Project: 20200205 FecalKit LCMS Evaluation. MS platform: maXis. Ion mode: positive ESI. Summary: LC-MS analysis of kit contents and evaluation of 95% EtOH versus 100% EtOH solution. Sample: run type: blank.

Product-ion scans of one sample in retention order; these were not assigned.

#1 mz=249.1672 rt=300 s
103.9591/3
124.0599/7
125.0618/4
130.9752/2
135.8803/3
139.0543/3
149.0284/3
150.9182/3
166.9198/6
173.0268/3
177.8940/2
184.9668/3
186.8967/2
196.9428/1
201.0242/4
207.9850/2
222.0815/2
238.9362/3
249.1691/100

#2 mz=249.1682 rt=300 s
80.9194/5
84.9987/5
95.0554/5
124.0631/10
138.9795/4
140.9922/3
147.0264/3
148.9471/5
155.9497/3
155.9887/3
162.0869/3
187.9786/6
191.0049/5
201.9260/4
202.1781/5
203.0739/4
209.9539/4
225.8684/4
227.9368/4
227.9667/6
239.0492/5
246.0506/4
249.1690/100

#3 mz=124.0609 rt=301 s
81.9079/4
83.0281/2
90.9150/2
99.9192/3
99.9470/2
109.9161/2
113.9347/10
117.9344/3
124.0615/100

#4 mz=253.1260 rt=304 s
109.0713/9
111.0159/7
123.0569/8
125.0372/6
125.9248/6
130.0192/12
130.9778/8
131.0633/6
134.9304/7
137.0442/5
156.9602/10
159.9445/6
164.0157/8
164.0909/7
165.0274/10
173.0385/8
175.0934/6
176.9831/8
177.1157/5
179.0247/6
184.8708/5
185.0293/4
206.1352/5
212.0038/8
214.0225/7
214.8539/6
223.9565/4
229.9791/8
230.8625/8
247.9165/8
253.1284/100

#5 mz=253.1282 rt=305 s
83.0552/9
97.0712/7
99.0512/11
115.0086/10
121.0734/9
126.9469/5
133.8851/8
133.9684/6
133.9856/6
138.9819/6
163.0336/15
168.9689/6
177.1450/9
179.0464/10
181.1369/11
186.9641/11
193.0279/11
194.9155/11
206.0693/8
206.9099/9
207.0130/8
213.0533/10
214.0796/8
227.0789/6
229.9076/10
231.0085/8
237.1665/8
242.1204/10
249.0239/9
250.0336/13
250.9271/8
253.1301/100

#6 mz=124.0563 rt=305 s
81.9071/97
84.0322/100
92.9346/100
99.9199/91
108.0227/85
113.9174/100
116.9463/100

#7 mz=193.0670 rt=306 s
102.9185/26
113.9338/23
117.0428/16
118.9855/25
130.9758/51
135.0193/100
136.9091/20
144.9864/46
151.9233/49
152.9265/29
175.0908/15
176.8633/23
193.0679/54

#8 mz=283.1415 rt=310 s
76.8944/8
79.0213/11
113.1048/12
115.0120/7
123.0858/11
137.0730/19
138.0776/10
139.0503/17
160.9785/7
161.9728/11
169.0728/11
174.8530/8
177.1052/9
179.0679/11
179.0878/11
181.1129/17
187.9826/10
188.9009/10
189.0871/14
190.8348/8
210.0568/17
212.9260/12
214.9200/13
218.8567/13
224.0771/7
226.0211/12
232.8861/10
242.9231/11
251.8987/10
253.1252/13
259.8676/11
265.0632/7
265.2399/9
281.1088/9
281.1432/11
283.1379/100

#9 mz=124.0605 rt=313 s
83.0302/7
84.9286/6
99.9207/10
107.0441/4
113.9387/3
124.0616/100

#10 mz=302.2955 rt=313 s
96.9980/12
123.0524/9
128.9765/12
135.9025/9
138.9780/13
139.0475/12
146.0418/12
153.0695/11
161.0732/10
164.8482/9
171.0136/8
173.1100/9
174.0471/14
174.8678/5
184.0525/9
213.9069/7
220.8452/7
234.9129/7
238.8577/11
239.8840/11
240.8647/10
245.9446/6
252.9249/6
258.0355/13
258.9125/10
272.9348/9
278.9308/5
281.0347/9
292.0084/6
295.1728/6
302.2943/100

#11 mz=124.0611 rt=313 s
81.9028/3
83.0284/3
97.9025/3
99.9204/6
100.9186/2
109.9157/3
113.9212/3
113.9372/14
115.9109/3
115.9378/6
122.0756/3
124.0609/100

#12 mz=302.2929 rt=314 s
85.0679/5
97.0303/3
102.0585/4
106.0574/4
125.0333/5
131.0441/5
132.8639/5
170.9263/4
187.0940/3
192.8704/3
197.8533/5
198.9417/4
204.9864/5
218.9019/5
219.8469/4
220.9215/4
228.9588/4
240.8816/5
243.0066/5
253.0554/3
254.0547/7
256.2314/3
260.9641/2
265.9416/6
270.2496/3
277.9523/7
288.0710/5
296.9020/4
297.8422/5
302.2924/100

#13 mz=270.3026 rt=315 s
97.0352/11
109.0739/7
111.0527/8
118.9419/9
123.0948/7
124.0425/5
135.9851/8
137.0710/8
137.1103/7
147.0239/8
153.0681/7
156.9921/9
174.8796/8
176.0919/8
177.0654/9
186.2076/9
190.8479/8
193.1037/7
195.0518/9
203.8831/6
206.9637/4
207.1602/5
209.1060/11
210.0583/7
240.1186/9
246.9418/8
247.9570/9
250.9265/6
251.1860/9
254.2371/7
270.3001/100

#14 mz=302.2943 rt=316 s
88.0441/6
106.0184/9
106.0579/8
115.0471/9
127.9291/6
130.9782/8
131.0077/10
137.9420/7
142.9821/6
153.0009/10
174.0825/12
175.0811/10
178.8696/7
180.8704/8
183.9693/11
187.9835/8
188.8436/7
191.0488/10
199.0033/10
207.0324/5
208.1094/7
212.9060/9
213.0418/6
221.0177/10
221.9131/11
246.9169/9
248.1652/7
249.0363/9
258.8542/6
280.8761/4
284.1736/7
284.2892/8
290.9614/7
293.0409/7
300.0226/6
302.2938/100

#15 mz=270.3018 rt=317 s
111.0894/9
142.1012/6
150.9205/7
151.0178/7
152.9949/7
160.8990/7
167.0168/9
172.9920/13
176.9818/7
184.1848/6
186.2041/33
187.2107/8
188.9821/8
215.0212/12
221.9221/8
229.9691/6
233.1730/12
234.0745/8
235.1579/7
238.0359/9
241.9552/6
247.1128/10
248.9969/9
252.9928/7
254.8449/6
265.9360/8
270.3029/100

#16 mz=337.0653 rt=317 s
99.9616/16
117.0099/6
117.9298/7
137.0284/8
139.0485/8
143.9717/5
177.0771/11
184.8893/5
187.0062/7
200.8412/6
204.0077/7
205.0287/9
209.9070/9
214.8932/15
227.0527/14
236.9943/7
248.9580/8
253.0569/7
256.8647/7
266.8048/6
268.0987/10
278.1298/12
278.9785/12
279.1788/8
290.0676/9
304.8969/12
318.8768/4
331.1962/9
335.1317/6
335.1739/7
335.2148/14
337.0651/100

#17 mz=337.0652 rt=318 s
98.9478/7
123.0539/6
129.0663/7
141.0710/7
144.0553/7
155.0121/6
176.8700/7
177.1477/9
178.8871/6
182.9676/6
185.0326/6
189.0393/8
197.0632/6
218.8658/7
238.8607/7
247.1053/10
262.9149/8
265.9837/6
270.0100/7
272.0767/7
278.3463/5
293.9030/6
295.0316/7
296.9867/8
304.0581/11
307.0602/9
311.1808/6
314.7816/6
314.8101/7
319.0527/6
322.2034/6
330.9944/9
335.0601/8
335.1718/12
335.2102/12
337.0658/100

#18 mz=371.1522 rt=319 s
111.0182/8
140.0145/8
142.9449/9
147.0429/11
163.1297/9
170.8790/10
181.0571/12
185.8853/10
195.0865/10
197.9678/9
222.9038/10
225.9942/10
229.9066/11
232.9085/14
238.1333/9
247.9169/10
255.0126/11
256.0819/8
260.9685/11
276.9087/8
283.1104/8
310.0136/10
317.9853/8
334.0121/9
338.9852/18
347.1968/11
348.9952/8
349.0991/9
349.9039/8
369.1203/9
369.1856/28
369.3725/8
371.1568/100

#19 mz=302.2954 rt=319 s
109.0401/9
141.1038/7
142.9926/9
144.9870/5
158.9289/8
173.0318/5
178.8705/10
183.0391/7
183.0970/10
183.9746/9
196.9861/9
207.0719/7
213.0660/12
216.9518/4
220.0886/10
224.1021/8
235.0601/15
243.1947/7
254.8950/8
263.1136/7
265.0531/5
272.9116/9
280.0215/11
282.8887/7
284.2796/20
287.3437/4
290.9241/12
302.2929/100

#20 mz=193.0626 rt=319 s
98.0418/53
115.9325/42
122.0722/47
131.0121/61
135.0049/32
135.0214/93
136.0170/29
149.1082/55
149.9341/37
150.9100/100
151.9497/53
152.9244/47
153.1131/32
153.9246/39
156.0206/61
157.9992/36
160.9346/26
162.8671/28
162.9480/45
163.0392/46
164.9665/33
170.9297/22
170.9512/58
171.0140/62
175.0085/68
181.9581/61
187.9829/51
188.9030/38

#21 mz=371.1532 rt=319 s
80.9155/20
91.0235/13
109.0739/13
116.9612/14
122.9928/15
123.0537/22
123.0894/14
134.0714/16
144.0184/19
147.0443/13
155.0870/28
169.0695/18
201.1337/16
227.9069/14
249.1450/13
251.9134/13
272.8685/14
324.9299/13
328.9844/19
330.9743/14
332.3718/20
338.9849/16
342.9287/15
347.9952/16
356.0527/15
356.2984/14
357.9945/15
368.0847/14
371.1560/100

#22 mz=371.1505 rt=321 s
81.0374/14
117.0399/12
138.9629/10
139.0518/11
153.0296/11
153.9622/12
173.0720/12
177.0785/10
184.9898/11
189.1523/10
192.0326/10
196.9047/19
206.8792/11
212.9583/16
234.8290/11
239.1823/11
258.9840/11
273.8118/14
283.8329/9
285.9293/13
299.1839/9
312.0247/12
320.1584/10
324.7946/10
327.0293/11
327.0974/13
327.9758/18
328.9049/10
328.9897/10
329.1826/17
338.9313/9
349.0077/20
359.0253/12
371.1539/100

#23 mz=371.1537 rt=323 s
76.9740/7
83.0538/9
109.0735/10
111.0583/10
135.8854/7
141.0411/10
158.9562/8
170.9628/7
176.0256/7
180.8651/8
184.0056/9
186.0290/7
196.8992/7
207.0366/7
208.8960/10
226.9154/8
229.1272/7
230.9082/6
232.9322/10
261.2115/7
272.8981/7
276.9764/7
290.2539/10
290.9089/7
328.9972/7
346.0013/7
346.2166/11
347.9901/15
368.0849/8
369.1764/14
371.1581/100

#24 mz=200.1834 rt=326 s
80.9172/7
90.9157/6
101.0271/7
112.9281/6
113.0356/8
113.9399/5
128.0267/9
128.9286/9
141.9054/8
155.1182/6
155.9538/8
156.9594/17
158.9427/9
159.9310/7
176.9949/10
182.9581/6
183.0530/4
200.1824/100

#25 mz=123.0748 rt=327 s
79.0171/8
81.9055/26
82.9881/4
83.0310/8
90.9193/30
99.9196/56
100.9140/17
105.0432/16
108.9329/12
112.9382/33
113.9381/100
114.9385/12
115.8973/10
115.9208/10
121.0606/8
123.0761/30

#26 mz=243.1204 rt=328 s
113.0353/12
131.0887/14
132.9465/11
140.9341/5
155.1248/10
158.1160/11
159.9494/15
160.0975/9
167.0439/10
178.1482/8
181.9327/9
195.9609/10
197.9809/9
215.0417/11
218.9406/6
225.1294/9
226.1579/19
236.8557/12
236.9042/10
239.9036/7
243.1203/100

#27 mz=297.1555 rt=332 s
97.0721/6
109.0756/10
110.0771/7
123.0565/8
138.0454/9
141.1398/7
145.0765/8
147.0499/6
149.1095/6
157.0869/10
162.8991/8
163.0492/6
179.0880/7
179.1555/6
195.0431/6
199.0182/5
203.0831/7
205.0278/6
208.9972/7
211.0116/8
222.0433/6
233.8720/7
237.0457/6
237.2098/7
239.0807/8
239.1102/6
250.9264/9
251.9129/10
251.9652/8
253.0953/9
255.9985/7
256.9283/6
267.2521/11
272.0888/6
287.0359/11
297.1527/100

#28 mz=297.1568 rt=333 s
97.9643/8
109.0738/7
114.8909/15
121.0742/9
123.0182/6
139.0239/10
147.0932/6
162.9011/13
164.9873/9
198.8505/8
204.9411/10
221.0307/9
232.9811/8
236.9185/8
242.1118/10
245.0840/14
253.0251/10
253.0925/12
254.0432/8
255.8616/11
257.2375/9
259.9630/9
261.1736/6
275.0630/7
277.1187/8
279.2185/10
283.9300/9
284.2690/12
285.8817/8
295.1375/11
295.1867/11
295.2225/8
297.1537/100

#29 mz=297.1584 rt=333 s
81.0372/8
101.9173/10
102.9401/9
123.0544/6
137.0710/8
137.1089/7
148.9927/9
153.0064/12
159.0942/9
171.0133/8
176.1292/8
179.0813/11
194.8381/7
200.9669/12
208.0926/8
215.8855/7
216.8997/8
222.0428/6
222.9578/7
226.0355/6
239.8913/9
243.9845/11
245.8097/8
250.9301/7
255.1038/11
257.2598/12
258.9144/9
263.1526/10
270.9220/8
274.9322/9
278.0641/6
281.1531/7
292.6894/5
295.1442/7
295.1657/6
297.1568/100

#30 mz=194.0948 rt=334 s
84.9283/8
111.0535/11
124.9635/7
127.9548/8
130.9723/16
134.9174/6
135.0198/32
152.9474/5
160.8980/7
163.1319/4
166.0531/6
176.0970/8
176.9862/5
177.1088/5
184.9097/3
188.9501/6
194.0971/100
